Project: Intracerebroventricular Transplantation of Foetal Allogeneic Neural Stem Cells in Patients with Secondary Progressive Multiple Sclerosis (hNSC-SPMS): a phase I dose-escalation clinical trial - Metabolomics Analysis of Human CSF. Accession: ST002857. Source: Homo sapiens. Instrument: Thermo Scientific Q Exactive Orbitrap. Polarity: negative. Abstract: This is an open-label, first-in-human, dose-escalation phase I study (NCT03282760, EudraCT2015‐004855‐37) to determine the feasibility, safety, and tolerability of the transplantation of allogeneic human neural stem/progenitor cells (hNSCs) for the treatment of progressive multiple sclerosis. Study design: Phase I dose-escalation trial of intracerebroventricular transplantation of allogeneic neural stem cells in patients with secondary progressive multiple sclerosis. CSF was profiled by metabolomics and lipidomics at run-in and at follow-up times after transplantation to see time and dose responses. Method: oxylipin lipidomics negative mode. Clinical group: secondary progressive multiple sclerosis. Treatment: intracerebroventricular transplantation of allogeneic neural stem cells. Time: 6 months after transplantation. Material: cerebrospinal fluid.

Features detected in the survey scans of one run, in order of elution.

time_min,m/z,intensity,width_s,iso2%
4.67,335.190,3.0e5,2,10
4.67,241.039,2.7e5,2,-
4.67,573.091,1.7e5,3,62
4.67,282.995,1.3e5,6,-
4.67,323.190,9.7e4,3,-
4.67,627.146,5.3e4,2,27
4.67,537.114,5.3e4,3,-
4.67,403.092,5.0e4,2,-
4.67,379.189,4.3e4,2,-
4.67,538.115,3.7e4,2,-
4.67,243.036,3.1e4,2,-
4.67,242.038,2.9e4,3,-
4.67,577.086,2.5e4,2,-
4.67,600.109,2.0e4,2,-
4.67,399.275,3.7e4,2,-
4.67,403.177,2.5e4,2,-
4.67,227.201,2.1e4,6,-
4.69,505.052,7.8e4,10,29
4.69,527.021,5.1e4,2,33
4.69,160.892,4.0e4,19,-
4.70,299.259,2.1e5,3,-
4.70,485.020,5.2e4,2,66
4.70,159.893,3.9e4,20,-
4.70,149.071,3.5e4,19,-
4.70,116.920,3.1e4,17,-
4.70,560.381,2.4e4,2,-
4.70,449.043,1.0e5,3,21
4.70,394.175,5.1e4,8,-
4.70,383.143,5.0e4,7,-
4.70,389.041,3.9e4,5,-
4.70,367.246,2.7e4,11,-
4.70,242.943,2.0e4,18,-
4.71,259.119,3.8e4,2,-
4.71,325.796,2.2e4,4,-
4.71,164.821,2.1e4,5,-
4.72,493.070,1.6e5,2,21
4.72,378.276,4.7e4,19,-
4.72,483.041,3.1e4,2,-
4.72,327.254,2.2e4,5,-
4.73,393.172,2.4e5,8,-
4.73,398.328,4.5e4,4,-
4.74,361.167,4.1e4,3,-
4.74,164.082,3.0e4,19,-
4.74,183.011,2.3e4,8,-
4.74,327.190,7.4e4,8,-
4.74,367.216,4.7e4,3,-
4.74,499.072,4.4e4,3,52
4.74,509.100,3.2e4,3,-
4.74,653.302,3.0e4,3,-
4.74,204.940,2.1e4,18,-
4.76,451.023,2.7e4,2,-
4.76,569.067,2.1e4,2,-
4.77,659.118,1.4e5,2,47
4.77,271.228,1.2e5,3,-
4.77,525.041,8.6e4,2,-
4.77,649.089,6.3e4,2,61
4.77,635.426,4.6e4,3,-
4.77,434.991,3.3e4,2,-
4.77,585.449,2.6e4,4,-
4.77,411.242,2.4e4,2,-
4.77,159.008,2.0e4,2,-
4.78,595.100,2.8e4,3,-
4.78,627.495,2.7e4,3,-
4.79,493.124,1.5e5,2,-
4.79,339.290,6.8e4,2,-
4.79,443.062,4.8e4,2,-
4.79,471.080,4.2e4,2,-
4.80,331.053,3.0e5,2,-
4.80,313.042,2.3e5,2,-
4.80,407.086,1.8e5,3,-
4.80,685.116,9.5e4,1,41
4.80,477.075,5.9e4,1,-
4.80,671.417,3.9e4,1,-
4.80,359.048,3.8e4,1,-
4.80,613.076,1.7e5,3,-
4.80,387.061,8.5e4,2,-
4.80,521.083,7.8e4,3,-
4.80,356.187,5.3e4,1,-
4.81,103.039,1.5e5,48,-
4.81,527.020,1.4e5,3,-
4.81,299.259,1.1e5,2,-
4.81,135.047,2.7e5,3,-
4.81,502.087,2.2e5,2,-
4.81,511.234,9.4e4,23,-
4.82,223.677,2.3e5,3,-
4.82,239.671,1.8e5,3,-
4.82,224.672,1.6e5,3,-
4.82,147.029,1.6e5,2,-
4.82,422.190,1.3e5,34,-
4.82,242.039,1.3e5,3,-
4.82,307.035,1.3e5,4,-
4.82,540.331,1.3e5,2,-
4.82,192.980,1.0e5,3,-
4.82,299.051,8.1e4,3,-
4.82,150.988,3.0e5,3,-
4.82,210.066,2.7e5,4,-
4.82,221.049,1.8e5,3,-
4.82,243.035,1.3e5,3,-
4.82,158.978,1.2e5,3,-
4.82,222.317,1.1e5,3,-
4.82,450.061,1.1e5,2,-
4.82,224.676,1.0e5,2,-
4.82,594.124,7.1e4,3,-
4.83,206.996,2.2e5,3,-
4.83,169.033,2.0e5,2,-
4.83,118.961,1.9e5,3,-
4.83,226.007,1.9e5,3,-
4.83,552.150,1.7e5,2,-
4.83,431.033,1.5e5,3,-
4.83,207.087,1.5e5,3,-
4.83,284.085,1.2e5,3,-
4.83,565.163,9.1e4,3,-
4.83,607.005,5.8e4,3,-
4.83,132.976,5.2e4,3,-
4.83,551.148,2.2e5,3,-
4.83,133.985,1.2e5,2,-
4.83,152.967,1.1e5,2,-
4.83,449.044,1.0e5,6,-
4.83,706.054,8.7e4,4,-
4.83,567.142,7.9e4,2,-
4.84,553.127,3.1e5,2,-
4.84,271.013,2.7e5,2,-
4.84,357.014,2.3e5,3,-
4.84,377.039,1.8e5,2,-
4.84,554.127,1.8e5,2,-
4.84,225.377,1.8e5,3,-
4.84,433.012,1.2e5,4,-
4.84,287.062,9.1e4,4,-
4.84,137.026,1.3e5,4,-
4.84,162.892,6.7e4,26,-
4.85,135.047,2.1e5,4,-
4.85,282.994,1.5e5,5,-
4.85,347.011,1.1e5,3,-
4.85,129.054,8.7e4,5,-
4.85,443.030,8.1e4,2,-
4.85,267.054,5.9e4,2,-
4.85,126.055,5.3e4,25,-
4.85,168.019,5.2e4,2,-
4.85,143.070,4.6e4,25,-
4.85,192.928,3.5e4,3,-
4.86,443.349,5.1e4,2,-
4.86,102.955,4.2e4,3,-
4.87,315.058,2.3e5,3,-
4.87,423.074,1.4e5,3,-
4.87,130.040,8.9e4,29,-
4.87,269.034,8.4e4,2,-
4.87,143.045,8.4e4,11,-
4.87,614.076,7.4e4,2,-
4.87,117.927,7.4e4,17,-
4.87,505.052,7.4e4,5,-
4.87,316.075,6.0e4,2,-
4.87,166.086,5.4e4,6,-
4.87,659.081,5.2e4,2,-
4.87,267.157,5.1e4,1,-
4.87,149.071,4.5e4,3,-
4.87,180.972,4.0e4,26,-
4.87,187.097,3.9e4,25,-
4.87,583.030,3.7e4,2,-
4.87,128.034,3.4e4,2,-
4.87,745.140,3.2e4,2,-
4.87,659.027,8.7e4,3,36
4.87,171.102,6.3e4,26,-
4.87,199.170,4.9e4,2,-
4.88,300.025,1.3e5,4,-
4.88,398.327,9.9e4,2,-
4.88,359.084,5.2e4,5,-
4.88,213.149,5.0e4,25,-
4.88,157.086,4.9e4,25,-
4.88,445.317,3.8e4,1,-
4.88,132.922,3.2e4,3,-
4.88,744.141,2.4e4,10,-
4.88,118.926,2.4e4,2,-
4.88,301.023,9.9e4,4,-
4.88,299.259,9.1e4,3,-
4.88,657.158,6.3e4,15,-
4.88,249.149,5.8e4,2,-
4.88,653.302,4.1e4,2,-
4.88,216.124,4.0e4,14,-
4.88,429.297,3.6e4,3,-
4.88,131.070,3.6e4,25,-
4.88,365.270,3.0e4,2,-
4.88,317.055,2.7e4,3,-
4.88,159.102,2.7e4,14,-
4.88,181.097,2.5e4,6,-
4.88,168.102,2.3e4,14,-
4.88,171.019,2.3e4,24,-
4.88,569.067,2.0e4,3,-
4.89,509.065,2.8e4,2,-
4.89,171.065,2.5e4,6,-
4.89,671.100,2.3e4,3,-
4.89,148.051,2.3e4,9,-
4.89,595.121,2.3e4,21,-
4.89,122.035,2.1e4,13,-
4.89,483.041,8.5e4,2,64
4.90,451.058,4.7e4,2,-
4.90,164.895,2.7e4,23,-
4.90,520.385,2.5e4,2,-
4.90,208.976,2.4e4,2,-
4.90,183.077,2.4e4,7,-
4.90,257.212,3.9e4,2,-
